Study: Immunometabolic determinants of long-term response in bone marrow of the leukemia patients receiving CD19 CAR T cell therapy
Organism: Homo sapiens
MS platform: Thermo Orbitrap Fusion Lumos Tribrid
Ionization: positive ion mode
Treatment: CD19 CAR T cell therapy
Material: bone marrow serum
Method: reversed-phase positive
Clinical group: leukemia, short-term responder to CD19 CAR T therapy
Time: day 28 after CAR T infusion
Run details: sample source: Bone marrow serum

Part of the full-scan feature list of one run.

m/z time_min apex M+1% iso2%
182.9853 0.04 3.7e6 6 -
159.9691 0.04 3.5e6 3 -
139.9875 0.04 2.3e6 - -
295.8971 0.04 1.1e6 15 -
132.0036 0.04 8.8e5 - -
131.9742 0.04 8.7e5 - -
142.9620 0.04 8.5e5 - -
267.9020 0.04 7.3e5 - -
158.0029 0.05 3.9e6 5 -
167.9771 0.06 5.2e6 3 12
217.9596 0.06 1.4e6 - -
149.9665 0.06 1.2e6 - -
153.9978 0.06 1.1e6 - -
165.9822 0.06 7.6e5 - -
162.9981 0.06 3.0e6 - -
190.9931 0.06 2.4e6 5 9
268.2456 0.06 2.2e6 17 4
130.0079 0.07 1.2e6 - -
154.9902 0.08 7.0e5 - -
120.0235 0.09 7.1e5 - -
137.9869 0.10 3.1e6 2 -
125.9862 0.14 1.4e6 - -
120.0236 0.15 8.1e5 - -
140.9820 0.16 2.3e6 - -
130.0079 0.16 1.6e6 4 -
140.9854 0.16 7.6e5 - -
126.1364 0.17 7.0e5 - -
138.9861 0.22 2.8e6 - -
113.9638 0.23 4.1e6 - -
141.9783 0.23 3.6e6 - -
130.9664 0.25 1.5e6 - -
145.0495 0.25 7.2e5 - -
140.9820 0.27 2.3e6 - -
126.1364 0.27 7.7e5 - -
125.9862 0.28 1.6e6 5 -
126.1364 0.34 8.3e5 - -
138.9861 0.35 2.6e6 - -
140.9820 0.35 2.2e6 - -
130.0079 0.35 1.4e6 - -
120.0236 0.35 7.8e5 - -
125.9862 0.41 1.5e6 - -
130.9664 0.41 1.3e6 - -
126.1364 0.48 8.6e5 - -
235.1807 0.49 2.9e6 - -
195.1227 0.49 1.7e6 - -
128.9507 0.49 1.7e6 - -
128.0192 0.49 6.9e5 13 -
140.9820 0.50 2.2e6 10 -
130.0079 0.50 1.5e6 - -
120.0236 0.50 7.9e5 - -
140.9820 0.54 2.2e6 - -
125.9862 0.54 1.7e6 5 -
130.9664 0.55 1.2e6 - -
153.1274 0.55 9.1e5 - -
135.9453 0.59 8.1e5 - -
372.1018 0.60 4.9e6 - -
130.9664 0.60 1.1e6 - -
145.0495 0.60 8.5e5 - -
126.1364 0.61 8.1e5 - -
130.0079 0.63 1.3e6 - -
140.9820 0.64 2.1e6 - -
130.9664 0.64 1.1e6 - -
130.0079 0.67 1.4e6 - -
126.1364 0.68 8.1e5 - -
116.9663 0.69 5.6e6 - -
135.9454 0.69 7.9e5 - -
239.1491 0.69 7.4e5 - -
224.8991 0.69 7.0e5 - -
141.9586 0.72 5.6e6 - -
128.9507 0.72 1.7e6 - -
144.9611 0.72 9.1e5 - -
135.9454 0.72 7.7e5 - -
120.0236 0.72 7.6e5 - -
204.9279 0.72 7.1e5 - -
116.9661 0.73 5.8e6 - -
138.9861 0.73 2.5e6 5 80
126.1364 0.75 7.4e5 9 -
140.9820 0.77 1.9e6 - -
141.9586 0.78 5.6e6 - -
113.9637 0.80 2.7e6 - -
105.0032 0.81 1.5e6 - -
123.0403 0.83 1.3e6 7 17
145.0495 0.83 8.8e5 - -
263.9469 0.84 2.2e6 18 20
132.9981 0.84 2.0e6 13 15
241.9997 0.84 1.5e6 22 29
212.9360 0.84 9.4e5 21 38
239.9668 0.84 8.2e5 - -
135.9453 0.84 7.8e5 - -
354.9114 0.84 7.7e5 29 -
355.0700 0.85 5.1e6 28 17
111.0094 0.85 5.1e6 6 4
373.0985 0.85 2.8e6 22 -
105.0033 0.85 2.5e6 - -
152.0360 0.85 2.5e6 11 7
137.9869 0.85 2.2e6 - -
156.0142 0.85 1.8e6 15 18
100.0243 0.85 1.7e6 - -
123.0403 0.85 1.6e6 6 14
200.9727 0.85 1.4e6 20 22
146.0298 0.85 1.3e6 16 11
218.9838 0.85 1.3e6 23 27
223.9892 0.85 1.2e6 24 30
128.9507 0.85 1.2e6 - -
216.9507 0.85 1.1e6 17 15
129.0200 0.86 5.9e6 - -
143.9968 0.86 2.4e6 - -
102.9702 0.86 2.0e6 - -
235.9522 0.86 1.7e6 26 66
167.0128 0.86 8.8e5 - -
130.0862 0.88 4.5e6 5 -
386.9249 0.89 9.6e5 - -
318.9375 0.89 8.5e5 - -
244.9150 0.90 9.0e5 - -
334.9150 0.90 8.9e5 - -
402.9024 0.90 8.9e5 - -
590.8868 0.90 8.1e5 - -
606.8644 0.90 7.9e5 - -
470.8896 0.90 7.6e5 - -
408.9195 0.91 5.3e6 18 12
476.9067 0.91 4.1e6 24 -
340.9318 0.91 4.0e6 16 14
204.9570 0.91 3.4e6 - -
220.9348 0.91 2.5e6 - -
726.8612 0.91 1.1e6 - -
674.8503 0.91 9.0e5 - -
654.8658 0.91 7.9e5 - -
790.8402 0.91 7.6e5 - -
516.8646 0.91 7.3e5 - -
152.9471 0.91 7.3e5 - -
722.8534 0.91 6.9e5 - -
756.8448 0.91 6.9e5 - -
748.8562 0.92 4.5e6 30 18
356.9091 0.92 2.2e6 - -
742.8374 0.92 9.5e5 - -
658.3738 0.92 9.4e5 101 -
666.3620 0.92 8.5e5 65 -
245.0997 0.92 7.3e5 - -
288.9222 0.93 5.2e6 - -
680.8690 0.93 4.8e6 32 19
612.8816 0.93 4.6e6 29 17
816.8437 0.93 4.6e6 28 17
696.8460 0.93 4.4e6 - -
544.8944 0.93 4.1e6 24 -
764.8332 0.93 3.9e6 - -
424.8968 0.93 3.6e6 - -
801.8352 0.93 3.3e6 17 -
767.8415 0.93 3.2e6 27 -
665.8609 0.93 3.0e6 18 -
699.8546 0.93 2.9e6 32 -
492.8840 0.93 2.9e6 - -
560.8713 0.93 2.7e6 - -
691.8665 0.93 2.7e6 44 -
657.8728 0.93 2.5e6 38 -
827.8408 0.93 2.5e6 37 -
725.8602 0.93 2.5e6 44 -
895.8279 0.93 2.1e6 57 -
963.8151 0.93 1.6e6 - -
1005.7973 0.93 1.5e6 - -
968.7949 0.93 1.5e6 - -
589.8854 0.93 1.4e6 - -
843.8161 0.93 1.1e6 - -
1107.7771 0.93 1.1e6 - -
930.3232 0.93 1.0e6 88 -
794.3485 0.93 1.0e6 93 -
1036.7811 0.93 9.8e5 - -
810.8247 0.93 9.6e5 - -
862.3360 0.93 9.4e5 85 -
828.3430 0.93 8.8e5 104 -
563.8802 0.93 8.6e5 - -
995.8044 0.93 8.3e5 - -
911.8028 0.93 8.3e5 - -
1032.3037 0.93 8.1e5 - -
700.3559 0.93 7.9e5 117 -
707.8417 0.93 7.7e5 - -
632.3687 0.93 7.5e5 - -
768.3430 0.93 7.3e5 117 -
884.8308 0.94 3.7e6 - -
628.8588 0.94 3.2e6 23 -
793.8475 0.94 2.8e6 33 -
832.8207 0.94 2.8e6 - -
952.8183 0.94 2.8e6 35 -
623.8791 0.94 2.6e6 - -
733.8482 0.94 2.6e6 26 -
759.8537 0.94 2.4e6 52 -
937.8094 0.94 2.3e6 - -
835.8290 0.94 2.3e6 34 -
903.8159 0.94 2.2e6 38 -
997.8094 0.94 2.2e6 25 -
133.0971 0.94 2.2e6 - -
861.8342 0.94 2.1e6 38 -
631.8673 0.94 2.1e6 - -
900.8073 0.94 2.1e6 - -
869.8225 0.94 2.0e6 - -
1020.8055 0.94 1.7e6 - -
971.8033 0.94 1.6e6 59 -
597.8738 0.94 1.6e6 - -
1031.8010 0.94 1.4e6 - -
775.8289 0.94 1.2e6 - -
1099.7867 0.94 1.2e6 - -
938.3105 0.94 1.1e6 - -
809.8219 0.94 1.1e6 - -
394.0835 0.94 1.0e6 - -
1141.7726 0.94 1.0e6 - -
639.8544 0.94 9.4e5 - -
673.8479 0.94 9.3e5 - -
734.3501 0.94 8.9e5 74 -
886.8318 0.94 8.4e5 - -
964.3161 0.94 7.6e5 - -
129.0522 0.94 7.4e5 - -
929.8217 0.95 2.5e6 36 -
116.0706 0.95 2.1e6 - -
313.0362 0.95 1.4e6 - -
1039.7898 0.95 1.3e6 65 -
261.1309 0.95 1.1e6 - -
1073.7830 0.95 9.5e5 - -
945.7969 0.95 9.2e5 - -
877.8102 0.95 8.5e5 - -
802.3363 0.95 8.5e5 67 -
689.8638 0.95 8.1e5 - -
791.8435 0.95 7.9e5 - -
741.8355 0.95 7.8e5 - -
923.3833 0.95 7.2e5 - -
463.0267 0.96 1.5e6 - -
1133.7837 0.96 1.2e6 - -
195.0992 0.96 1.0e6 - -
652.9730 0.96 8.9e5 - -
582.9456 0.96 8.4e5 - -
666.9890 0.97 2.0e6 - -
718.9197 0.97 1.5e6 - -
516.9982 0.97 1.4e6 - -
720.9607 0.97 1.1e6 - -
1088.4595 0.97 1.0e6 115 -
788.9474 0.97 1.0e6 - -
956.8752 0.97 1.0e6 - -
609.9308 0.97 8.8e5 - -
1224.0979 0.97 8.7e5 - -
884.1629 0.97 7.5e5 - -
1156.7810 0.97 7.2e5 - -
723.8573 0.97 7.1e5 - -
1220.7557 0.98 2.8e6 - -
393.0834 0.98 2.7e6 - -
1070.7867 0.98 2.7e6 - -
1002.7998 0.98 2.6e6 - -
952.1500 0.98 2.5e6 - -
1017.2952 0.98 2.5e6 96 -
1088.1248 0.98 2.3e6 - -
1048.1246 0.98 2.2e6 - -
929.4875 0.98 2.0e6 - -
1288.7418 0.98 1.8e6 - -
980.1372 0.98 1.7e6 - -
1206.7610 0.98 1.5e6 - -
616.9389 0.98 1.5e6 - -
1116.4469 0.98 1.4e6 - -
1020.4719 0.98 1.4e6 - -
934.8114 0.98 1.4e6 - -
1252.0849 0.98 1.3e6 - -
1247.2632 0.98 1.2e6 102 -
575.3774 0.98 1.1e6 - -
975.1477 0.98 1.1e6 - -
779.8998 0.98 9.9e5 - -
1094.1167 0.98 9.8e5 - -
1269.4232 0.98 9.3e5 - -
584.9861 0.98 8.9e5 - -
1383.2379 0.98 8.7e5 - -
745.9057 0.98 8.1e5 - -
643.9247 0.98 8.0e5 - -
856.9350 0.98 7.9e5 - -
115.0866 0.98 7.5e5 - -
1059.2753 0.98 7.3e5 166 -
1063.7918 0.98 6.9e5 - -
601.3844 0.99 5.1e6 46 -
752.8312 0.99 5.1e6 23 -
779.3396 0.99 5.1e6 74 -
1009.3083 0.99 5.0e6 - -
1212.7666 0.99 5.0e6 - -
1246.7615 0.99 4.9e6 25 -
1043.3016 0.99 4.9e6 85 -
684.8439 0.99 4.9e6 - -
1058.7738 0.99 4.8e6 25 -
711.3522 0.99 4.7e6 90 -
1118.7741 0.99 4.3e6 38 -
1186.7615 0.99 4.0e6 - -
881.3199 0.99 4.0e6 76 -
1077.2951 0.99 4.0e6 - -
178.2873 0.99 3.9e6 - -
643.3649 0.99 3.8e6 62 -
1145.2826 0.99 3.8e6 - -
1179.2757 0.99 3.6e6 - -
949.3076 0.99 3.4e6 79 -
1314.7486 0.99 3.4e6 - -
155.0791 0.99 3.3e6 - -
1111.2890 0.99 3.3e6 92 -
956.7930 0.99 3.1e6 - -
217.1048 0.99 3.1e6 - -
327.0517 0.99 2.9e6 - -
1116.1114 0.99 2.9e6 - -
173.0785 0.99 2.9e6 - -
177.0612 0.99 2.8e6 - -
983.3014 0.99 2.7e6 73 -
1254.7483 0.99 2.7e6 - -
1025.4619 0.99 2.6e6 - -
1051.2882 0.99 2.5e6 95 -
531.0139 0.99 2.3e6 - -
1024.7796 0.99 2.3e6 83 -
609.3711 0.99 2.1e6 93 -
1213.2684 0.99 2.1e6 - -
1065.7969 0.99 2.1e6 - -
1184.0988 0.99 2.0e6 - -
1092.7664 0.99 1.9e6 - -
532.8952 0.99 1.9e6 - -
599.0014 0.99 1.8e6 - -
1133.4496 0.99 1.8e6 - -
1153.2696 0.99 1.8e6 - -
1229.4238 0.99 1.7e6 - -
752.9133 0.99 1.7e6 - -
1322.7350 0.99 1.7e6 - -
1119.2763 0.99 1.7e6 94 -
1098.7730 0.99 1.6e6 - -
802.9634 0.99 1.6e6 - -
1281.2570 0.99 1.6e6 - -
684.9262 0.99 1.6e6 - -
888.8879 0.99 1.5e6 - -
1111.1221 0.99 1.5e6 - -
1076.1116 0.99 1.4e6 - -
540.8872 0.99 1.4e6 - -
1024.8623 0.99 1.4e6 - -
1048.7913 0.99 1.4e6 - -
1262.7369 0.99 1.4e6 - -
257.1625 0.99 1.3e6 - -
100.7583 0.99 1.3e6 - -
753.3329 0.99 1.2e6 95 -
1030.7865 0.99 1.2e6 - -
1315.2501 0.99 1.2e6 - -
1121.4354 0.99 1.2e6 - -
923.3012 0.99 1.1e6 - -
1229.7533 0.99 1.1e6 - -
998.1439 0.99 1.1e6 - -
1156.4480 0.99 1.1e6 - -
395.0390 0.99 1.1e6 - -
980.4716 0.99 1.1e6 - -
1281.7584 0.99 1.0e6 - -
1450.7219 0.99 1.0e6 - -
1390.7216 0.99 9.9e5 - -
938.9374 0.99 9.2e5 - -
259.0641 0.99 9.1e5 - -
711.9116 0.99 8.9e5 - -
175.0674 0.99 8.3e5 - -
1008.1241 0.99 8.3e5 - -
1025.2814 0.99 7.9e5 - -
449.0109 0.99 7.4e5 - -
794.8941 0.99 7.2e5 - -
760.9006 0.99 7.1e5 - -
574.8756 1.00 5.3e6 - -
847.3264 1.00 4.8e6 82 -
813.3335 1.00 4.7e6 73 -
745.3462 1.00 4.7e6 84 -
677.3588 1.00 4.4e6 78 -
915.3139 1.00 4.2e6 79 -
310.9131 1.00 4.2e6 - -
888.8054 1.00 4.2e6 - -
820.8188 1.00 4.0e6 28 -
1152.7677 1.00 4.0e6 - -
174.9381 1.00 3.3e6 - -
567.3904 1.00 2.8e6 - -
1126.7616 1.00 2.7e6 - -
1085.2819 1.00 2.7e6 75 -
616.8565 1.00 2.5e6 - -
734.9762 1.00 2.3e6 - -
244.9236 1.00 2.2e6 - -
1194.7478 1.00 2.1e6 - -
1356.7291 1.00 1.6e6 - -
1160.7537 1.00 1.5e6 - -
787.3262 1.00 1.4e6 - -
1071.1211 1.00 1.4e6 106 -
135.0028 1.00 1.2e6 - -
171.0628 1.00 1.1e6 - -
201.0734 1.00 9.0e5 - -
1003.7935 1.01 4.9e6 - -
462.8618 1.01 1.3e6 - -
161.1285 1.01 6.9e5 - -
726.8280 1.01 5.9e6 - -
794.8152 1.01 5.9e6 - -
219.0831 1.01 5.8e6 - -
197.1009 1.01 4.6e6 - -
734.8144 1.01 4.3e6 - -
598.8399 1.01 4.0e6 - -
666.8269 1.01 3.8e6 - -
178.2909 1.01 2.2e6 - -
538.7974 1.02 4.4e6 - -
200.0407 1.02 2.8e6 - -
178.0588 1.02 1.7e6 - -
170.0924 1.02 1.7e6 - -
219.0264 1.03 5.0e6 - -
151.0478 1.03 4.9e6 - -
169.9858 1.03 4.3e6 - -
207.0142 1.03 4.2e6 - -
150.0138 1.03 3.5e6 - -
189.1347 1.03 1.6e6 - -
164.0291 1.05 4.9e6 - -
